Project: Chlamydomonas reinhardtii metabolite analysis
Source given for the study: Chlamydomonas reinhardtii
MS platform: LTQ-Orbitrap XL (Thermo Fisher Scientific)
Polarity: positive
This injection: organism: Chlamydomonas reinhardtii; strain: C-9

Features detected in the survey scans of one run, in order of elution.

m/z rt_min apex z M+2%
609.327 39.34 3.6e4 - -
810.499 39.34 3.6e4 3 -
609.229 39.34 3.5e4 - -
610.266 39.34 3.4e4 - -
563.339 39.50 8.9e4 2 -
810.364 39.50 7.7e4 2 -
519.786 39.50 3.5e4 - -
198.762 39.50 3.4e4 - -
811.445 39.62 7.0e4 - -
810.488 39.66 6.2e4 1 -
609.329 39.66 3.8e4 - -
920.158 39.66 3.3e4 - -
810.846 39.72 5.9e4 - -
609.234 39.72 3.4e4 - -
810.318 39.72 3.4e4 2 -
802.403 39.75 4.1e4 - -
1197.256 39.75 3.5e4 - -
312.004 39.76 5.0e4 - -
810.499 39.76 3.8e4 2 -
810.450 39.85 1.5e5 - -
609.257 39.85 8.1e4 - -
813.420 39.85 6.4e4 - -
1913.107 39.85 3.4e4 - -
235.174 39.85 3.1e4 - -
810.378 39.88 1.5e5 2 -
1447.114 39.88 8.9e4 - -
810.354 39.88 7.7e4 - -
309.990 39.88 6.0e4 - -
309.989 39.88 5.9e4 - -
921.161 39.88 5.3e4 - -
679.818 39.88 5.3e4 - -
1123.627 39.88 5.2e4 1 -
554.926 39.88 4.9e4 1 -
816.659 39.88 4.4e4 - -
424.684 39.88 4.3e4 - -
235.186 39.88 4.2e4 - -
535.939 39.88 4.2e4 - -
1241.544 39.88 4.1e4 - -
1335.869 39.88 4.0e4 - -
1124.741 39.88 4.0e4 - -
